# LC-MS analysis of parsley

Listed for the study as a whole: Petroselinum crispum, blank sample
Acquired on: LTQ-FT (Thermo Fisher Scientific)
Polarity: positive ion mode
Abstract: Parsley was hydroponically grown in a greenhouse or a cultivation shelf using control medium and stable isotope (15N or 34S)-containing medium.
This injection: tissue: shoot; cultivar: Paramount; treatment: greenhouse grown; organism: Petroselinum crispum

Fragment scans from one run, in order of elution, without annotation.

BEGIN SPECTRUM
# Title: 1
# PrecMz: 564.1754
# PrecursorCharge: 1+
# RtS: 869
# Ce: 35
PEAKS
177.0917/14
242.8454/19
343.2356/14
361.1016/52
403.0523/47
419.0203/25
431.0804/27
436.3439/16
443.0221/23
454.4822/14
467.0383/32
485.0103/14
536.7266/15
547.0341/100
END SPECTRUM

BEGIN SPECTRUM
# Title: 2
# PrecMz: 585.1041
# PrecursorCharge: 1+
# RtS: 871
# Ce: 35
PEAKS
303.9670/23
320.7429/17
376.2680/19
381.1219/42
382.2136/100
405.9530/18
422.9174/33
424.0986/20
452.3015/18
456.1339/73
457.2023/35
476.3497/23
551.5125/18
568.1487/98
END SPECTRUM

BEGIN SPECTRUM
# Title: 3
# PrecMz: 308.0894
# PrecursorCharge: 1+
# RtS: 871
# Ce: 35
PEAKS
143.9680/3
161.9556/27
178.9648/100
233.0673/17
290.0424/8
END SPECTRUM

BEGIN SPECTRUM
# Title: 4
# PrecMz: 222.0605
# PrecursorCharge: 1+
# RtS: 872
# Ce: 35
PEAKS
112.9420/3
113.9584/5
162.9781/2
170.0658/9
177.1431/3
187.1009/16
187.9079/100
195.2521/2
204.9566/19
207.0579/7
END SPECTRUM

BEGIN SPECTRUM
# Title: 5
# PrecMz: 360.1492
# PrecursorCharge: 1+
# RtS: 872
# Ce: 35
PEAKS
199.1087/16
245.3098/6
250.9087/5
255.2946/5
269.0583/91
271.2288/13
307.8939/6
315.1752/74
317.1777/9
325.2753/9
326.0744/7
332.8897/11
342.9422/100
343.9760/45
END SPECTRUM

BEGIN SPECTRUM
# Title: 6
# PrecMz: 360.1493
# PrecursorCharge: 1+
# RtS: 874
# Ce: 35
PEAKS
126.9629/4
145.0214/4
163.0369/5
180.1091/3
198.0910/6
258.8468/5
288.9104/18
306.7071/13
324.2497/33
324.9327/80
341.7508/10
342.7233/100
END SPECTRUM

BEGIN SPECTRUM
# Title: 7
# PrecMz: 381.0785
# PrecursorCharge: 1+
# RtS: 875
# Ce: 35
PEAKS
200.9538/66
218.9949/75
233.0778/23
234.0962/19
251.0847/100
252.0622/44
264.8322/6
290.9632/19
293.0447/9
318.9743/32
337.1384/6
344.9787/6
362.0382/6
363.1616/18
END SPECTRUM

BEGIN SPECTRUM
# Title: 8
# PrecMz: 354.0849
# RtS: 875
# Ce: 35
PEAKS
132.8639/13
147.0392/6
149.9699/100
183.9646/7
186.8000/8
194.0441/26
255.2419/12
266.0886/7
273.2535/12
310.3422/8
313.3777/8
318.2809/7
331.2462/6
336.2550/47
END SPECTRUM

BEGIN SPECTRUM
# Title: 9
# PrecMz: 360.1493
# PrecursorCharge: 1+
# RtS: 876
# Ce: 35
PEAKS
157.0348/7
226.7527/7
246.9392/7
259.1570/6
269.0263/100
270.9494/13
298.9880/10
301.3139/9
307.9924/9
315.1212/69
317.0915/15
325.2250/35
343.0011/73
343.9070/15
END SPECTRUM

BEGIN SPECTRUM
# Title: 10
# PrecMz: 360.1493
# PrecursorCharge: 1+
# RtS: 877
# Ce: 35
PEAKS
162.9507/4
179.9524/4
198.0690/7
276.7321/6
289.1467/12
324.0008/14
324.9028/100
341.3899/14
342.7291/97
END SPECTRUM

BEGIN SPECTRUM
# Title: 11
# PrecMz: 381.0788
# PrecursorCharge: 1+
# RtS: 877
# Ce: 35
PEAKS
200.9316/98
218.9785/90
232.9861/22
234.1205/10
251.0368/100
252.0796/39
278.7913/7
290.1483/5
290.8976/23
295.2817/6
307.1059/6
318.9547/37
344.8571/5
363.1854/36
END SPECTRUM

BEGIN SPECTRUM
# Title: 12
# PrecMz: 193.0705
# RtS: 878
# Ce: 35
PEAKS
100.9536/2
128.9828/5
146.9421/100
148.0424/2
157.0324/33
161.0726/2
163.1887/3
165.1297/8
174.8816/17
176.0956/4
END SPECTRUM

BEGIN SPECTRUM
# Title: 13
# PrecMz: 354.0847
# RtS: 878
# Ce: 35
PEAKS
150.0836/96
192.0732/32
194.0940/18
198.8714/11
240.0875/11
241.2387/8
273.0147/15
276.8852/12
308.6768/9
310.3830/13
313.2530/17
318.1697/13
326.3715/100
335.9897/21
END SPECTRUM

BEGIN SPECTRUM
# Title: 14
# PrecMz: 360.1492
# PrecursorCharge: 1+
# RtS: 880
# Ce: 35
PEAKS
127.1120/4
145.0863/3
163.0327/3
180.1477/5
198.0289/5
258.8241/5
288.8434/11
307.0594/7
323.8106/8
324.8525/100
341.3948/11
342.1842/11
342.8597/63
END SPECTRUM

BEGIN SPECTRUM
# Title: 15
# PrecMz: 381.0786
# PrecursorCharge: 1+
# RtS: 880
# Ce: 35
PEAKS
201.0256/86
216.0615/4
218.9616/74
232.9984/20
234.0709/8
251.0887/100
252.0329/26
289.9962/7
291.0665/21
308.9908/4
319.0606/35
320.9729/8
344.9433/12
363.0187/23
END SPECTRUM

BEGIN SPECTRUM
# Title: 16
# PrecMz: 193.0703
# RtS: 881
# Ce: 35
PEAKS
109.9760/2
118.9267/4
129.0214/10
137.0553/3
139.0235/7
147.0297/100
147.8623/3
151.0927/3
157.0034/52
163.0300/9
164.0981/3
164.8667/19
174.9880/38
176.1855/6
END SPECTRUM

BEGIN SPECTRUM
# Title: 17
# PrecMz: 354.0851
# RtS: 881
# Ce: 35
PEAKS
133.1171/14
134.0582/9
150.0711/63
174.1431/10
179.1301/11
194.1215/9
218.1630/9
233.8959/7
256.1527/7
284.1986/11
292.0908/7
326.2719/100
330.9534/9
336.1900/82
END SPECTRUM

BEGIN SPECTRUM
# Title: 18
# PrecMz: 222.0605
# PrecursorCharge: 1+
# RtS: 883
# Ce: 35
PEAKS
112.9272/58
129.8621/2
142.9553/3
152.0162/11
168.9855/70
203.9540/98
204.8383/100
END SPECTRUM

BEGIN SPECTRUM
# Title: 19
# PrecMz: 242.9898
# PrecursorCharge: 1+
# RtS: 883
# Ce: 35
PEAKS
84.0397/12
84.9935/12
129.1406/30
131.9911/20
144.0009/17
145.1358/14
168.8577/6
183.0082/7
196.0841/47
197.0293/100
198.0483/15
223.9732/20
225.0036/54
225.9385/8
END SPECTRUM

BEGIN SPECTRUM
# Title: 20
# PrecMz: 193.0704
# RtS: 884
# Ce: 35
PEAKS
128.9566/7
146.8343/100
148.1498/2
157.0184/40
165.1741/6
174.9023/22
176.0436/3
END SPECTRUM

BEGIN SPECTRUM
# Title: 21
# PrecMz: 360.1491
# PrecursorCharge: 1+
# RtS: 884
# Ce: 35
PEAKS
199.1185/25
215.2048/15
230.9971/36
268.9765/100
271.0005/20
276.2345/18
279.1450/20
298.9175/16
301.1668/16
315.2648/98
317.2292/40
330.9062/20
343.0233/97
344.0184/56
END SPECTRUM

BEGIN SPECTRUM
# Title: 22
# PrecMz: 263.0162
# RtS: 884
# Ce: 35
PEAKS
147.1537/4
172.9386/8
203.0066/3
216.8892/50
218.1391/5
221.2801/4
227.0013/11
227.9313/36
233.2209/4
234.9215/7
243.9854/14
244.9784/100
246.0659/48
247.2167/4
END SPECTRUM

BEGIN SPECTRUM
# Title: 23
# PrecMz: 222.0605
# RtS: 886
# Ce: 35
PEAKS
112.9671/8
168.9528/8
186.8398/100
204.1505/13
204.9480/12
END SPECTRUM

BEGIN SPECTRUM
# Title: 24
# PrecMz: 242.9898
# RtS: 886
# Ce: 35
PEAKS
83.9896/24
85.0662/19
128.0326/28
129.0509/27
131.9317/27
144.0009/13
144.9852/11
169.0712/9
196.1369/43
197.1408/100
206.8714/9
214.1362/9
223.9629/72
225.1125/63
END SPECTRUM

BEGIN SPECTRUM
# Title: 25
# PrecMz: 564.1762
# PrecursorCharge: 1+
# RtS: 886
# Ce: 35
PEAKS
255.0672/12
355.0898/19
359.7794/100
371.2650/14
378.0712/11
381.1021/14
395.1259/17
397.9615/20
413.0443/65
415.1074/26
429.9949/14
453.1306/45
466.3462/23
545.7514/25
END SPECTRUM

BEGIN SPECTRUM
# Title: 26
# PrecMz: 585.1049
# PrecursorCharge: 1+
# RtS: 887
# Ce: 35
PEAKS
271.0139/11
313.1973/6
381.1495/100
393.0219/15
405.1010/10
423.0487/31
439.0792/18
451.0255/11
455.2216/7
456.1243/27
481.3176/8
493.1979/16
549.1389/7
567.1074/25
END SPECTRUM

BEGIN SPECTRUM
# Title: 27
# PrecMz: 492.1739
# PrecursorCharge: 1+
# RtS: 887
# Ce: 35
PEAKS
149.9694/100
324.9179/5
345.2756/3
358.9163/3
474.3202/5
END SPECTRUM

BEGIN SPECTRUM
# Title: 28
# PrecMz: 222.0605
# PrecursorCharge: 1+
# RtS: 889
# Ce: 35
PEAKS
112.9923/9
152.0108/3
168.9485/9
186.7780/100
203.8938/10
204.7784/16
END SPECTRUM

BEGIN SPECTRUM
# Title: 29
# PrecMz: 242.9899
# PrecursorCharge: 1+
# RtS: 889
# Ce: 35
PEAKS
84.0031/20
85.0905/13
127.9706/21
129.0847/23
132.0240/25
144.0617/10
145.0745/12
196.0975/37
197.1473/100
198.1302/14
214.0847/9
215.0915/5
224.0022/29
225.0016/56
END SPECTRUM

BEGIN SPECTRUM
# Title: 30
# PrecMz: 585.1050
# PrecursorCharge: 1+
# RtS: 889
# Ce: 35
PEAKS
302.9276/21
381.1485/100
385.0607/21
397.0788/19
405.1241/24
411.0167/25
423.2230/39
450.9797/32
455.0760/14
456.2182/13
478.6744/13
493.1304/23
565.7806/13
567.2131/35
END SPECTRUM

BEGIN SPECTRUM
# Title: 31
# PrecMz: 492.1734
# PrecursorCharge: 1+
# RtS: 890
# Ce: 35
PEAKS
150.0398/100
180.9523/3
474.1107/3
END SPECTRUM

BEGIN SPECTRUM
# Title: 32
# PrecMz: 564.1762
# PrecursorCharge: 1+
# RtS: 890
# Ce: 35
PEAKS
254.8849/26
313.1501/34
359.9288/92
361.1118/60
372.2535/29
376.9790/26
382.0132/29
390.2695/29
413.0886/85
415.0934/86
429.8813/29
453.0141/100
546.4625/29
547.3271/45
END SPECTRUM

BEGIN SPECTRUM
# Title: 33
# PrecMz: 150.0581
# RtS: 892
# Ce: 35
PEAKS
103.9862/34
132.9470/100
END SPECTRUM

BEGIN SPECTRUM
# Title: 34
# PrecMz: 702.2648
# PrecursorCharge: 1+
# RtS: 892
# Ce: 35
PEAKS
360.2950/16
511.2255/17
514.9880/30
535.2929/28
536.2200/100
568.1807/25
580.2068/27
612.0367/83
640.1979/13
684.1282/58
693.1653/65
END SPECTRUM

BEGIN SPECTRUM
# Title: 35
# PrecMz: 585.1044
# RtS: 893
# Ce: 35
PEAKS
381.0970/100
393.1654/18
405.1540/22
409.0122/21
422.3658/32
423.2141/19
450.8351/21
456.1170/68
481.0330/33
493.0018/28
505.1573/18
523.3156/23
540.6133/16
567.1349/28
END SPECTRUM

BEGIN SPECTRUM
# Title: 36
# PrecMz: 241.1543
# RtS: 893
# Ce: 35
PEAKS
84.0238/26
97.9512/3
125.9777/2
128.0649/33
144.0679/15
168.0745/4
196.1251/100
213.1903/5
223.1039/9
END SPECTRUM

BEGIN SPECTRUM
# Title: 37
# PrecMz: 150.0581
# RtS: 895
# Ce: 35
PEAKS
103.9042/32
132.9062/100
END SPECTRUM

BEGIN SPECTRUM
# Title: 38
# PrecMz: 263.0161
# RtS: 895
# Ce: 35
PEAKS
129.0224/5
130.0091/6
134.0488/7
172.9627/5
176.9147/7
216.9878/91
218.9804/6
226.2083/4
227.0614/15
227.9381/33
234.8946/15
244.2903/18
245.0278/100
246.0357/27
END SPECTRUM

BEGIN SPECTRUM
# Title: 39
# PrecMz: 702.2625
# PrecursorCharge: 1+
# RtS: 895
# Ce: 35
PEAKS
337.2980/17
360.3626/57
362.4354/20
436.0507/50
455.8104/17
491.4139/18
510.0128/16
512.1276/63
535.3240/26
536.1845/77
540.3226/19
580.0717/100
684.3773/39
685.0150/20
END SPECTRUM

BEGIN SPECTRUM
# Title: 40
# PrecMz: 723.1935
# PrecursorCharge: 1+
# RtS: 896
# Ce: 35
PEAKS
539.7867/19
541.1259/19
548.0031/17
561.0153/34
571.0766/17
590.9145/100
625.0944/42
631.2368/21
663.2727/20
705.1085/72
END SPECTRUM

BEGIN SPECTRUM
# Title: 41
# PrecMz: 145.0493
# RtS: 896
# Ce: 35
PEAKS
98.9143/24
126.9003/100
END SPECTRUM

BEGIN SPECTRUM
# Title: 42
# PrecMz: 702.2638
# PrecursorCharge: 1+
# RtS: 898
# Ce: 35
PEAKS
302.2190/30
336.9414/35
360.1702/34
383.0673/33
512.3298/74
515.9385/53
535.1258/87
536.3649/33
539.8762/59
555.2147/38
562.4738/38
579.9756/31
628.5565/100
684.5494/63
END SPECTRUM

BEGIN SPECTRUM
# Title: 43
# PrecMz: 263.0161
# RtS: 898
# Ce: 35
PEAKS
130.0519/3
133.8994/8
172.0214/5
173.0259/4
206.1575/5
207.0634/5
217.0322/67
219.1100/10
228.0131/24
234.9824/17
244.1263/18
245.0623/100
246.0554/25
247.2299/6
END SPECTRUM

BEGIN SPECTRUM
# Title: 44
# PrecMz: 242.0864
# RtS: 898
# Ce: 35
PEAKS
83.9514/26
85.0303/3
98.0180/4
125.9463/2
127.9612/32
129.0429/4
144.0387/18
145.1008/3
158.0461/3
168.1351/4
196.0177/100
197.0596/20
213.1467/5
223.9370/7
END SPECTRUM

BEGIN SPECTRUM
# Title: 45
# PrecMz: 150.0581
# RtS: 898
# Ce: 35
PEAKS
104.0275/32
132.9569/100
END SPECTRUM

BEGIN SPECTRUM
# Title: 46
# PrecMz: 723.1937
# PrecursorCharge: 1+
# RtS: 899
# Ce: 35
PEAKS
303.0831/28
321.0908/48
407.2753/27
429.2003/35
430.7689/20
515.2856/19
530.3864/43
551.0516/28
560.9985/31
594.4498/33
625.2835/18
631.2111/70
663.0428/59
705.1569/100
END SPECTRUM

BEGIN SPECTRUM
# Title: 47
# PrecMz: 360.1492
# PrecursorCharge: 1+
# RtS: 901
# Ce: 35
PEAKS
126.9751/3
144.9265/3
162.9545/6
180.0135/5
198.0098/7
258.9499/3
276.7376/5
288.9341/12
306.1733/4
306.8607/7
323.9186/8
324.7656/100
341.1363/5
342.6826/89
END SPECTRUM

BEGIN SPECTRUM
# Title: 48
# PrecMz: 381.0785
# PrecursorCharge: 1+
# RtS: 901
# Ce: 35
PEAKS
178.8284/9
200.9854/100
219.0012/94
232.9762/8
250.9492/31
252.0522/15
265.0165/6
290.1941/13
291.0579/17
319.0480/45
320.9189/6
344.9722/12
351.1617/6
362.9476/71
END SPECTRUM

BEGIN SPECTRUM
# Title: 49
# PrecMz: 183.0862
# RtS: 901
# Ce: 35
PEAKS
68.8953/4
99.0059/3
110.9285/3
129.0125/11
141.9891/3
146.9639/61
164.9284/100
END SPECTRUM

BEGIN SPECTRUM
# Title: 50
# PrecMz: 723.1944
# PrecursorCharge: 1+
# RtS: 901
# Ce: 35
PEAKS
320.9280/20
513.3682/18
531.4036/24
540.8050/100
557.2008/18
570.9354/21
645.0620/18
662.9919/33
686.4381/21
END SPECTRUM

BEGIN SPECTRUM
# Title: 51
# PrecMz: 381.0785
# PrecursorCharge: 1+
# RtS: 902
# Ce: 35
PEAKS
188.0078/8
201.0248/37
202.0356/36
219.0262/23
220.1568/31
236.2599/9
251.2321/5
253.0954/24
268.1512/6
291.7883/15
297.2177/5
320.1057/44
337.2539/14
364.0421/100
END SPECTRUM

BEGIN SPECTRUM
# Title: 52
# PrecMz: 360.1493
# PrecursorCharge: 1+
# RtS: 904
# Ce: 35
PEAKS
126.8659/3
163.0251/3
180.0839/4
258.8716/3
276.2260/3
289.0091/11
306.6879/11
324.7426/100
341.2228/3
342.2643/12
342.8958/52
END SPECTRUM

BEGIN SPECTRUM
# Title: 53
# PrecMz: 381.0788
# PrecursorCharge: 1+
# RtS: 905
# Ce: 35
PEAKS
162.1463/4
179.1084/9
200.9678/84
219.0013/97
247.0947/4
251.1212/45
265.0524/4
289.8692/11
290.9267/12
318.9613/43
334.9630/6
345.1014/14
351.0616/4
363.0096/100
END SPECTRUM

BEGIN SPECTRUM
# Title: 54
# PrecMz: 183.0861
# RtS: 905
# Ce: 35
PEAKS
98.9806/3
111.0188/3
128.9249/11
141.8601/4
146.9764/61
164.9573/100
END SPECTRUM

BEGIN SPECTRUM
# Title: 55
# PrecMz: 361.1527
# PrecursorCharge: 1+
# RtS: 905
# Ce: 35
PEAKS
133.1157/9
197.2455/7
211.0428/6
259.0080/8
268.9098/10
270.8358/34
317.0054/13
323.3669/11
325.7310/25
326.3334/8
331.2661/9
343.1040/100
343.9106/11
352.1980/20
END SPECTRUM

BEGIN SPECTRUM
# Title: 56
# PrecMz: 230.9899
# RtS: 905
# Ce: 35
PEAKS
69.9783/18
111.0628/21
129.9602/12
142.0501/42
143.0910/52
158.9549/100
168.0169/11
168.7882/13
171.0492/21
183.9629/42
184.9431/33
212.0156/45
212.9822/96
214.1478/75
END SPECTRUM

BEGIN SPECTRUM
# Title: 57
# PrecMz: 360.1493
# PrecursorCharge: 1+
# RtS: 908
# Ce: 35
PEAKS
126.9631/4
162.8892/6
180.0227/6
180.8450/3
198.0829/6
258.7605/4
289.0931/14
306.2251/5
307.0190/12
324.0528/19
324.8254/100
341.3495/8
342.1280/12
342.8552/80
END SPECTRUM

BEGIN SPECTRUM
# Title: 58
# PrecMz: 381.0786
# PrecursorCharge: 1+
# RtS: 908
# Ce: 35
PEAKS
179.1090/5
201.0138/48
209.9933/5
216.2701/2
219.0465/34
232.9291/3
251.1399/13
275.0314/5
276.8438/2
291.2009/5
318.9469/17
335.0984/4
345.0159/8
362.9896/100
END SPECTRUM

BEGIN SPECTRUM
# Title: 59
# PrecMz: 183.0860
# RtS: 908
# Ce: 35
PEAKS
68.9967/4
98.8771/3
110.9585/3
128.9695/11
141.9593/4
147.0581/67
164.9453/100
END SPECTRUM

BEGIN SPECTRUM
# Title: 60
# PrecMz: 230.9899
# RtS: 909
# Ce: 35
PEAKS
111.0089/36
113.8471/16
127.0802/15
143.0643/63
158.9399/91
167.8960/18
170.0783/23
171.0097/37
183.9985/66
184.9215/43
186.1109/15
212.1663/62
213.0749/61
214.0636/100
END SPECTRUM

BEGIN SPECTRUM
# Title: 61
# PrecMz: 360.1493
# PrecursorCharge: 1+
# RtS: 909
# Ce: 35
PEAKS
216.9702/7
229.0581/8
239.1707/11
245.1939/8
270.9833/10
292.8922/8
299.2550/14
301.0631/14
303.2135/8
315.0271/13
317.1196/14
325.7624/32
343.0529/100
344.0628/26
END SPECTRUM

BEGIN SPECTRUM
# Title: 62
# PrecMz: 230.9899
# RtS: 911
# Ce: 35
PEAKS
129.9070/18
141.9931/20
143.1133/47
147.0613/19
159.0734/77
168.0365/18
171.0317/43
184.0774/39
185.1038/65
186.9096/34
212.1978/47
213.1750/100
214.0772/68
221.9971/21
END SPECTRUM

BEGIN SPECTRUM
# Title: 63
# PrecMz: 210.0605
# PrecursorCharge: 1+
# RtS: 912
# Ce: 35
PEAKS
174.9332/6
192.8512/100
END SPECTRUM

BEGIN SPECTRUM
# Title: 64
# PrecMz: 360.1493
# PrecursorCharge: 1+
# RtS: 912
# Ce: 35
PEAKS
149.1411/10
181.8889/17
199.0709/8
232.9618/13
255.2262/15
271.1376/43
282.9899/8
286.8883/11
317.1451/22
318.1761/14
325.7984/30
331.2025/10
343.1684/100
344.1555/11
END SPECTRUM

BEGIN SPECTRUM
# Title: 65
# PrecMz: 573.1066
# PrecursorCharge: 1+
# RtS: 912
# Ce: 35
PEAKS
261.1974/11
277.2819/6
320.6705/6
374.9591/8
380.4434/8
381.1380/79
393.1431/15
399.0067/14
411.1470/43
439.0267/40
453.2230/29
492.8584/7
537.1907/48
555.1531/100
END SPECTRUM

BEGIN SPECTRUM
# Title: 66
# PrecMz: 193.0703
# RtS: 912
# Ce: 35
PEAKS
86.9314/2
120.9097/2
128.8876/6
146.8582/100
148.0832/2
151.1527/2
156.8934/41
163.0664/4
164.9943/9
174.9638/34
176.0349/3
END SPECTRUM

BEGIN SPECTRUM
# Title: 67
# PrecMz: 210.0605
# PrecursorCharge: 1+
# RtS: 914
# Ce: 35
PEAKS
174.9802/6
192.8563/100
END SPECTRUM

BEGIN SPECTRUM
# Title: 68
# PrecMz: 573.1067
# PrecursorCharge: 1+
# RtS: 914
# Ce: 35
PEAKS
321.0121/8
381.0470/75
393.0181/8
410.9495/54
423.1484/6
435.1568/20
438.9284/25
453.1252/56
461.9805/9
488.9272/7
501.2458/7
519.1484/11
537.1218/53
555.1720/100
END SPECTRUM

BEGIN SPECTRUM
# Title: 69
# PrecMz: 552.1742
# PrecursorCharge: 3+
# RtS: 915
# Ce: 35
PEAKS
336.7334/23
342.4144/32
348.1606/37
359.9588/74
371.5061/24
418.1473/83
420.2470/26
423.5106/42
454.1592/25
455.6670/26
462.4091/34
519.9608/35
522.2274/23
534.3747/100
END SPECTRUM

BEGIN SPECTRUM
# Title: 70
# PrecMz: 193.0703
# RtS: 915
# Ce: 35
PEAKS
120.8562/3
128.9633/6
138.9424/3
146.8160/100
156.9040/45
160.9746/2
163.0501/4
164.9828/9
174.8366/39
END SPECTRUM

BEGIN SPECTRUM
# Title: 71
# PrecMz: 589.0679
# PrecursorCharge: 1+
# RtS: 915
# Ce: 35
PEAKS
276.9996/14
289.0799/2
306.9278/24
318.9894/5
336.8971/8
366.9914/22
373.0355/3
391.1420/11
396.9248/28
409.0755/66
427.0026/100
571.1133/6
END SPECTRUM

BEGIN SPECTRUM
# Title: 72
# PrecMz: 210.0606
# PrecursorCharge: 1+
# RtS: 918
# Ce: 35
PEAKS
174.9765/6
192.8601/100
END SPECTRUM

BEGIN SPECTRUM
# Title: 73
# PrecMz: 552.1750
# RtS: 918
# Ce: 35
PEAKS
253.2549/73
299.7552/55
317.0852/99
329.0594/67
331.2197/63
379.2523/65
418.0375/55
423.2137/88
436.2213/100
436.8732/88
456.8928/74
472.5523/80
507.9343/60
522.1540/75
END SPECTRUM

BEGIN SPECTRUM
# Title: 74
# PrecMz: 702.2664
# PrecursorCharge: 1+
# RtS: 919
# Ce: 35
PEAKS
403.0815/20
415.7596/41
462.6779/44
491.4384/16
492.0554/37
493.3055/37
510.9628/28
512.1528/19
535.0839/32
536.1541/91
540.0408/15
639.3513/20
639.9579/34
684.3813/100
END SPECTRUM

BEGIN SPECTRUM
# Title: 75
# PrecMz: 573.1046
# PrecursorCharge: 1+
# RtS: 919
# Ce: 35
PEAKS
320.7605/7
336.0076/13
374.9493/8
381.1009/50
392.9589/8
398.9528/9
411.1199/27
439.0363/25
453.1792/31
469.0631/7
489.1977/10
501.1250/10
537.1301/26
555.1439/100
END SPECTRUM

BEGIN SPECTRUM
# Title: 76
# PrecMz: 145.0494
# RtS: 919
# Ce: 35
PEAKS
98.9163/24
126.8978/100
END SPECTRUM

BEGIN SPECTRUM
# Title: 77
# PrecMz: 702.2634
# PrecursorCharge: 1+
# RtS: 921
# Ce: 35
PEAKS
316.0635/13
338.0155/13
360.1249/9
493.0981/28
494.3506/13
510.0905/23
512.2024/100
525.3557/9
535.3130/60
536.0314/12
595.8644/23
625.9069/38
END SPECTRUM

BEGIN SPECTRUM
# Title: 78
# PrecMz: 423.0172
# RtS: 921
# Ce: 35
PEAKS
230.9726/8
302.9869/5
316.9456/11
319.0338/9
333.0357/9
335.0646/6
358.8045/7
360.9645/5
379.1152/40
385.6710/5
386.9547/17
391.0157/8
404.4538/14
405.0612/100
END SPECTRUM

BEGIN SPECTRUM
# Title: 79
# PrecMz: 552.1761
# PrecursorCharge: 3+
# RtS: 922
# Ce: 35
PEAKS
302.3177/37
313.2358/29
315.1877/68
337.0671/55
344.2144/68
372.0519/43
406.8942/100
407.9212/56
420.3528/39
423.2213/55
454.0590/64
491.0790/94
507.8876/56
533.3654/32
END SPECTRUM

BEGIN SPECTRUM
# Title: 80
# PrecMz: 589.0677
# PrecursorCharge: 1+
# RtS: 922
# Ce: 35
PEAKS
276.9437/11
307.0035/18
318.8694/4
336.8997/10
366.9363/21
373.0667/2
390.9662/10
396.9407/25
408.9680/59
427.0227/100
571.0099/6
END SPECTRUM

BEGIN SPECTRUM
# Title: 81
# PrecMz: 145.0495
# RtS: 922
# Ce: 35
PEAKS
98.9161/23
126.9134/100
END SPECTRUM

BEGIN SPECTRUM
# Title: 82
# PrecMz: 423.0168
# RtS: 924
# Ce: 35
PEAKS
230.8109/3
236.7512/2
261.1079/3
316.9589/3
319.2114/2
321.0763/6
335.0305/13
358.6974/3
361.0996/6
362.8953/3
365.6565/2
379.1672/15
387.0705/7
404.9453/100
END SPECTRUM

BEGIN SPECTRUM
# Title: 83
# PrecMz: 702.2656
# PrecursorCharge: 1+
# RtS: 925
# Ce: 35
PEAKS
294.1894/16
465.9186/22
483.9381/9
492.5229/13
499.3011/35
510.0370/9
511.5812/32
512.2582/25
535.1725/51
536.0558/100
540.9305/42
612.3905/35
684.3160/19
685.2153/43
END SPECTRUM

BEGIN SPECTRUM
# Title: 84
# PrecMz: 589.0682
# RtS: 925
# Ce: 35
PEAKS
277.0381/13
306.9226/20
318.9352/4
336.9540/8
366.8942/22
373.0641/3
391.1165/10
396.9297/30
409.0244/64
427.0503/100
571.0875/8
END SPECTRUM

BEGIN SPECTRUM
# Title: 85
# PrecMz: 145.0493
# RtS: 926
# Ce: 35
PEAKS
98.8899/24
126.9028/100
END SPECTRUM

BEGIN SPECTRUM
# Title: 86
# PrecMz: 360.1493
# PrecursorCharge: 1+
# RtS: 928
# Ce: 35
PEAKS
126.9677/4
144.9027/4
163.0616/3
180.0913/4
198.0339/5
276.7247/3
288.8609/13
306.7086/11
323.1451/3
324.0366/9
324.8899/100
342.7651/72
END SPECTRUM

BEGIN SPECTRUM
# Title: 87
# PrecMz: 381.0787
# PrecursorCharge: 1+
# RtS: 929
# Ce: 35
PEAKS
179.1153/7
200.9780/54
216.0455/3
219.0142/57
232.9930/4
251.1403/21
252.0788/3
274.9841/7
291.0793/5
305.1547/5
319.0777/14
345.1051/9
362.9513/100
END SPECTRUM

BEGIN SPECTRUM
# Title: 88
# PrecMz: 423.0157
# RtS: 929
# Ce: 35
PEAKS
230.9331/12
259.1993/4
293.3237/6
315.1960/4
316.9701/10
332.9087/10
342.7831/10
361.0440/15
363.0719/8
379.1474/31
387.1217/7
391.0191/5
404.2289/6
405.1353/100
END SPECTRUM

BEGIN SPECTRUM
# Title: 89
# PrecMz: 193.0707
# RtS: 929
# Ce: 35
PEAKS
86.9984/3
128.9639/6
139.0324/3
145.1406/2
146.9277/100
156.8572/53
163.0911/3
165.0070/13
174.8928/58
175.9308/4
END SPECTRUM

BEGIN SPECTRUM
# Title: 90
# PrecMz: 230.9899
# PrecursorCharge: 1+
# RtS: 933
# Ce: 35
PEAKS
132.8885/21
140.0733/21
141.9938/30
146.0803/18
148.0933/23
159.1021/100
171.0477/32
185.0525/24
186.1111/16
194.2019/32
203.0732/45
211.9784/43
213.0281/74
214.1507/40
END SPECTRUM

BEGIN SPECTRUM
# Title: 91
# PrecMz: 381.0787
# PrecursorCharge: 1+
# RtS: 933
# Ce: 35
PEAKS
180.1623/3
200.9081/71
219.0558/74
251.1432/32
252.0282/5
274.9956/13
277.0833/5
291.0493/6
305.0811/5
319.0229/15
321.0396/5
337.0146/4
344.8038/15
363.0374/100
END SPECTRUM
